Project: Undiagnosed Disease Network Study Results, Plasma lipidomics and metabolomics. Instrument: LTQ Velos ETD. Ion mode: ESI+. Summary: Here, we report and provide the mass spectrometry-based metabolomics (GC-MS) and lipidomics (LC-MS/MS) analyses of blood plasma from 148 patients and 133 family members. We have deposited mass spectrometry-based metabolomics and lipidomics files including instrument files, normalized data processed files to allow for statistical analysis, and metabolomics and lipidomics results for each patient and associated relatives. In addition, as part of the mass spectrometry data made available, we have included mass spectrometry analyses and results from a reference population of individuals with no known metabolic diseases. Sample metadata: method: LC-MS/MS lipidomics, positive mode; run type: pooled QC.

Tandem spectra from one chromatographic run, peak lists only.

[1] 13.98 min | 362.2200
95.087 44; 99.041 116; 111.125 51; 113.029 124; 115.090 100; 123.125 91; 132.149 59; 141.134 43
157.060 96; 181.231 40; 215.026 55; 301.278 41; 302.186 100; 303.282 43; 326.268 55; 327.282 90
344.260 285; 345.172 1000

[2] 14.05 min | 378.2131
85.115 70; 95.063 113; 97.100 327; 99.076 618; 101.072 195; 111.085 166; 113.080 266; 115.070 301
125.104 71; 137.136 76; 139.094 81; 141.091 206; 157.017 469; 169.130 85; 171.148 72; 231.176 93
248.175 289; 289.243 70; 290.235 71; 301.295 114; 318.076 264; 320.281 92; 336.335 77; 342.315 146
343.243 249; 359.394 237; 360.306 1000; 361.259 681

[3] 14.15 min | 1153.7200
594.549 339; 629.817 268; 725.732 322; 737.637 490; 805.315 423; 841.704 279; 848.708 377; 859.702 378
867.660 292; 879.503 372; 903.805 376; 923.950 266; 936.714 315; 951.854 367; 998.135 270; 1023.958 552
1039.892 340; 1051.695 361; 1068.595 386; 1074.701 333; 1081.299 578; 1095.622 404; 1099.722 510; 1109.183 374
1110.485 396; 1125.391 326; 1134.884 527; 1136.009 1000

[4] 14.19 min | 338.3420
226.285 47; 240.297 45; 254.251 55; 268.299 43; 303.310 525; 320.235 51; 321.332 1000

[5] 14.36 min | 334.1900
97.036 301; 99.086 228; 101.119 420; 109.074 220; 111.055 68; 113.136 208; 115.068 233; 123.148 170
131.117 80; 141.123 71; 149.055 178; 155.147 81; 157.103 198; 167.066 97; 169.150 220; 171.068 280
215.170 391; 220.047 65; 229.153 75; 243.050 70; 257.190 66; 273.193 73; 274.281 155; 276.079 87
298.334 104; 299.204 183; 316.200 552; 317.209 1000

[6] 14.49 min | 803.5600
108.995 44; 183.980 49; 184.074 587; 185.078 95; 190.794 51; 219.175 1000; 220.178 751; 221.182 158
263.304 47; 422.339 45; 500.530 44; 528.758 49; 606.383 44; 674.511 44; 776.380 44

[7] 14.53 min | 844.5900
410.058 294; 465.406 231; 483.489 196; 504.483 431; 520.513 396; 530.358 213; 611.143 240; 628.582 249
642.431 274; 656.425 198; 714.454 385; 723.538 249; 724.577 773; 726.474 271; 753.272 390; 756.760 218
759.430 415; 783.857 214; 784.515 436; 785.472 338; 786.284 370; 787.233 306; 796.590 348; 800.900 238
808.475 387; 825.733 398; 826.832 1000; 827.799 452

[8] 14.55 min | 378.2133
97.098 233; 99.064 596; 101.137 303; 111.012 210; 113.052 257; 115.117 360; 123.160 226; 137.166 103
141.065 266; 142.172 73; 151.127 99; 157.102 454; 171.178 100; 179.207 71; 231.256 107; 248.150 189
287.247 65; 289.295 89; 318.255 303; 320.315 69; 324.229 66; 336.362 115; 342.336 124; 343.280 180
350.343 72; 359.408 171; 360.315 1000; 361.204 956

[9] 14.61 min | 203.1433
119.105 171; 123.164 113; 129.139 49; 133.177 119; 142.176 363; 143.137 1000; 147.184 141; 157.206 196
159.135 47; 161.149 946; 162.064 348; 169.119 88; 175.227 580; 184.211 99; 187.184 67

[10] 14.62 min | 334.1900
99.090 103; 101.080 259; 109.073 96; 111.104 126; 113.039 286; 115.116 258; 123.153 111; 125.025 90
131.169 114; 141.174 105; 149.114 79; 153.091 66; 155.192 109; 157.093 172; 167.122 100; 169.073 307
171.138 217; 204.127 151; 215.101 250; 219.273 56; 257.071 65; 271.205 77; 274.222 191; 292.248 88
298.337 54; 299.196 166; 316.231 746; 317.221 1000

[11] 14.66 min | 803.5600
184.074 711; 185.078 76; 219.175 1000; 220.178 715; 221.182 96; 413.268 59

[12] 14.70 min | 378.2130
97.117 300; 99.123 512; 101.135 201; 111.133 369; 113.060 333; 115.076 532; 123.143 208; 125.129 99
137.182 115; 141.063 282; 157.088 286; 159.087 106; 171.123 119; 177.157 113; 195.127 189; 248.090 140
277.083 71; 290.365 227; 315.148 74; 318.086 258; 319.247 74; 332.324 98; 334.169 125; 342.306 90
343.295 163; 359.658 323; 360.342 1000; 361.296 827

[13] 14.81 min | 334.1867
101.055 302; 109.125 120; 113.048 215; 115.132 219; 123.089 234; 131.084 87; 138.997 82; 141.108 109
149.003 199; 157.140 191; 167.104 284; 169.182 319; 171.152 239; 183.162 71; 187.182 114; 201.223 87
215.151 423; 243.268 74; 259.175 77; 262.292 70; 267.135 104; 271.076 101; 274.198 85; 292.197 80
298.218 102; 299.195 267; 316.236 698; 317.258 1000

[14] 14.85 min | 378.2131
83.114 72; 85.064 81; 97.099 392; 99.037 655; 101.108 189; 111.111 145; 113.079 304; 115.041 413
121.149 82; 123.051 216; 137.095 72; 141.116 164; 155.189 69; 157.039 358; 169.188 96; 171.070 98
195.237 129; 196.171 107; 248.124 233; 318.236 234; 319.269 70; 327.200 69; 342.179 77; 343.227 136
359.371 199; 360.274 936; 361.189 1000; 369.753 74

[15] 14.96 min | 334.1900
99.045 87; 101.111 228; 109.093 169; 111.143 94; 113.135 121; 124.103 54; 127.103 62; 131.163 65
139.148 65; 141.091 57; 149.054 126; 151.129 53; 157.172 121; 167.042 97; 169.126 301; 171.169 180
187.098 93; 203.078 69; 215.143 281; 216.061 47; 257.146 54; 274.144 105; 288.264 45; 290.193 58
292.283 75; 299.186 194; 316.209 486; 317.206 1000

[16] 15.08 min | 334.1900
99.097 80; 101.114 302; 109.142 100; 111.089 140; 113.110 212; 127.114 48; 141.033 83; 143.021 52
149.189 159; 153.121 54; 155.174 55; 157.050 151; 167.141 201; 169.053 222; 171.116 244; 187.154 63
204.179 58; 215.183 199; 243.142 52; 257.212 58; 271.281 60; 274.255 129; 288.252 49; 289.228 47
299.211 194; 306.381 65; 316.183 640; 317.112 1000

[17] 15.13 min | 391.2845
71.058 164; 97.087 103; 99.038 137; 100.988 41; 113.056 439; 114.121 170; 141.046 51; 149.011 1000
150.072 475; 157.042 66; 167.003 215; 168.070 104; 195.197 51; 261.148 53; 262.099 205; 279.090 470
280.144 901; 332.137 78; 334.285 42; 341.270 50; 356.314 55; 357.187 163; 374.290 397; 375.181 458
384.230 41

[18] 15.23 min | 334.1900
97.137 262; 99.080 234; 101.043 339; 109.087 203; 111.001 149; 113.031 250; 115.143 225; 123.078 145
125.131 107; 127.105 98; 131.047 117; 149.106 178; 157.109 293; 169.042 131; 171.153 192; 194.070 85
202.207 75; 204.229 99; 215.115 370; 217.196 91; 256.975 150; 271.181 72; 274.157 221; 288.247 119
299.137 224; 306.143 130; 316.170 616; 317.137 1000

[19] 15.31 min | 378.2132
95.108 34; 99.037 216; 101.000 137; 109.136 53; 110.998 46; 113.134 79; 115.078 130; 123.114 71
125.069 35; 141.079 69; 142.133 51; 155.158 87; 157.112 176; 159.171 37; 195.210 69; 196.248 34
248.176 195; 290.148 52; 318.180 117; 334.378 40; 336.278 37; 342.282 37; 343.235 78; 360.217 481
361.246 389; 363.211 29; 369.349 35; 378.213 1000

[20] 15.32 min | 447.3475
85.103 332; 99.079 359; 100.105 94; 115.124 43; 141.075 1000; 142.103 554; 149.075 49; 169.092 77
289.141 611; 290.141 911; 307.162 319; 308.190 469; 318.289 94; 371.318 44; 388.289 44; 413.316 91
429.309 59; 430.331 149; 431.203 309

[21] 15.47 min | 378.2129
85.095 126; 95.133 120; 97.114 417; 99.051 490; 101.056 284; 109.130 145; 111.135 253; 113.069 272
115.110 510; 122.949 263; 125.078 111; 137.063 88; 141.060 206; 142.129 234; 155.097 199; 157.055 492
231.140 96; 248.252 355; 290.273 114; 316.224 85; 318.226 175; 327.222 88; 334.204 86; 342.970 255
359.288 207; 360.247 943; 361.132 1000; 369.354 347

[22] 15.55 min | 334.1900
99.053 147; 101.046 358; 109.138 85; 111.141 100; 113.080 202; 115.082 164; 123.126 102; 131.078 72
139.136 91; 149.158 137; 153.189 63; 157.161 230; 163.203 54; 167.133 130; 169.181 154; 171.160 234
187.056 54; 203.253 53; 204.233 71; 215.171 407; 257.225 55; 258.923 62; 271.260 57; 274.177 180
288.351 72; 299.187 147; 316.266 717; 317.252 1000

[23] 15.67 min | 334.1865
101.057 285; 113.102 164; 115.154 96; 123.148 95; 131.154 67; 137.133 64; 149.181 128; 155.121 75
157.177 140; 167.111 97; 169.104 358; 170.952 272; 180.094 55; 185.126 87; 187.155 56; 203.166 71
204.175 108; 215.241 288; 243.286 67; 271.211 112; 274.133 160; 276.179 87; 298.224 122; 299.153 207
306.264 115; 316.240 621; 317.207 1000; 325.195 69

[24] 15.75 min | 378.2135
85.098 78; 95.106 122; 97.049 263; 99.055 389; 101.086 151; 109.056 99; 111.151 84; 113.142 227
115.101 244; 125.081 110; 137.105 105; 141.048 206; 155.088 72; 157.035 457; 159.139 115; 195.073 128
231.179 126; 248.141 155; 290.185 90; 304.378 74; 311.296 72; 318.182 273; 342.241 101; 343.265 149
359.265 175; 360.279 1000; 361.222 783; 369.763 80

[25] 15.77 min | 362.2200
97.035 146; 99.023 143; 101.075 138; 111.082 89; 113.050 116; 115.109 67; 132.148 90; 133.156 49
141.150 98; 157.141 101; 215.207 87; 232.220 43; 243.207 41; 260.046 47; 302.327 76; 327.230 140
343.714 67; 344.331 340; 345.208 1000

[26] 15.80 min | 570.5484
135.117 67; 225.231 445; 254.319 198; 271.334 57; 272.335 1000; 328.380 174; 496.574 156; 514.326 226
553.463 235

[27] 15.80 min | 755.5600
184.074 1000; 185.077 124; 272.297 41; 570.549 865

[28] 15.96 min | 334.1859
95.115 59; 99.106 89; 111.128 127; 131.165 74; 141.115 125; 142.974 77; 149.187 163; 157.113 187
167.101 246; 169.091 232; 187.242 113; 203.021 105; 204.200 180; 215.147 465; 216.171 58; 241.246 54
249.187 53; 257.280 124; 274.300 160; 276.188 61; 283.197 51; 288.309 82; 290.321 86; 298.318 113
299.250 244; 306.304 97; 316.279 709; 317.177 1000

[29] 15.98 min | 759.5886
117.063 47; 123.042 83; 149.045 111; 184.074 1000; 185.076 84; 209.078 68; 281.051 126; 282.052 60
299.063 137; 367.227 60; 379.372 49; 381.972 51; 502.329 69; 577.739 59; 581.522 58; 582.797 56
621.372 49; 639.450 89; 640.448 122; 663.313 51; 699.458 72; 700.474 93

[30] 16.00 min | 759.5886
184.123 76; 281.071 139; 282.073 71; 383.236 45; 429.116 86; 430.182 74; 431.196 54; 441.177 48
502.552 85; 503.269 119; 504.178 120; 505.236 74; 513.340 55; 557.384 49; 571.386 47; 618.786 109
619.695 107; 629.369 127; 639.122 47; 699.570 171; 700.499 285; 701.523 219; 724.624 70; 729.573 87
730.302 52; 741.492 219; 742.512 194; 759.590 1000

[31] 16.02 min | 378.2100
97.045 227; 99.081 444; 111.073 260; 113.041 245; 115.137 317; 123.080 234; 125.149 75; 137.125 98
139.126 78; 141.120 139; 142.182 125; 155.090 82; 157.105 437; 167.153 72; 195.102 99; 248.125 256
287.291 107; 308.273 70; 318.105 236; 332.260 76; 336.114 64; 342.347 108; 343.264 282; 349.314 199
358.244 110; 359.303 174; 360.265 1000; 361.203 871

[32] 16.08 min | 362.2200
95.101 44; 97.019 101; 99.108 114; 111.072 49; 113.051 86; 115.144 73; 123.059 80; 132.169 76
157.094 123; 171.162 46; 243.241 69; 260.216 53; 295.279 43; 302.235 63; 304.243 46; 327.267 118
343.334 70; 344.313 364; 345.198 1000

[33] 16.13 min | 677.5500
184.045 1000; 185.059 310; 186.058 141; 659.608 137

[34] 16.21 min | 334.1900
97.124 208; 99.083 205; 101.086 270; 109.110 56; 111.114 71; 113.095 215; 115.136 125; 123.145 91
125.113 58; 127.140 66; 131.097 94; 141.174 120; 149.132 86; 157.139 231; 169.152 176; 171.189 352
187.222 68; 204.248 74; 205.183 67; 215.162 360; 223.218 53; 257.188 111; 274.200 224; 275.955 89
299.240 199; 306.225 103; 316.246 865; 317.182 1000

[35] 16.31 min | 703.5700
184.067 1000; 185.036 214; 186.059 47; 684.573 104; 685.594 66

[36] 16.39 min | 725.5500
664.913 155; 665.589 1000; 666.381 297

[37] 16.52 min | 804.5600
184.031 1000; 744.553 134; 745.531 52

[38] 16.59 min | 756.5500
184.020 1000; 185.013 196; 186.024 49; 756.559 62

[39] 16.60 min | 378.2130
95.099 164; 97.085 240; 99.101 412; 101.005 190; 109.145 65; 111.106 145; 113.130 226; 115.093 326
123.052 298; 141.169 268; 142.082 99; 155.151 59; 157.089 408; 171.158 82; 177.227 60; 195.245 115
230.938 69; 248.165 220; 318.331 203; 332.394 84; 333.255 102; 334.386 62; 336.150 97; 343.280 105
359.358 181; 360.304 1000; 361.182 830; 363.203 60

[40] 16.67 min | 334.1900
97.130 234; 101.122 399; 111.122 148; 113.050 246; 123.126 106; 127.113 55; 131.048 61; 149.062 136
155.191 106; 157.044 168; 167.167 148; 169.162 279; 171.176 217; 177.211 71; 185.087 53; 201.948 84
215.153 356; 219.234 53; 220.014 108; 257.131 63; 274.305 154; 276.276 77; 288.320 53; 289.346 55
293.210 57; 299.293 180; 316.310 854; 317.271 1000

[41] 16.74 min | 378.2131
97.123 387; 99.082 554; 101.099 316; 107.083 71; 113.076 299; 115.109 288; 123.085 221; 123.956 76
125.152 91; 137.097 167; 141.140 358; 155.110 100; 157.164 359; 171.098 104; 191.146 120; 195.189 95
231.088 83; 248.231 301; 287.219 72; 290.310 72; 315.265 81; 318.277 125; 342.327 145; 343.165 230
350.299 72; 360.320 1000; 361.259 859; 369.371 127

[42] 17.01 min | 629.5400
203.216 41; 269.268 71; 270.271 67; 341.421 898; 342.346 1000; 343.301 180

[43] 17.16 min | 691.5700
184.074 1000; 185.077 253; 186.078 104

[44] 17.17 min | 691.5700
184.084 1000; 185.063 273; 186.024 85; 593.529 45; 672.649 48; 673.595 116

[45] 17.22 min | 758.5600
184.038 1000; 185.031 216; 186.106 65; 758.553 45

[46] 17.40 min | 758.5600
184.054 1000; 185.055 239; 186.049 72; 758.554 46

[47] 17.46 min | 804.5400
146.982 316; 184.074 140; 598.494 122; 599.497 52; 619.472 158; 620.475 1000; 621.479 385; 744.468 418
745.473 191; 804.546 102

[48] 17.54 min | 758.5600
184.054 1000; 185.012 195

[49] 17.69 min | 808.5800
184.025 1000; 185.025 151; 624.537 59; 747.587 125; 748.556 684; 749.561 155

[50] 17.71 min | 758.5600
184.066 1000; 185.069 228; 186.055 70

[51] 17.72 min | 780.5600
184.063 636; 596.550 107; 597.509 41; 719.680 112; 720.589 1000; 721.565 354
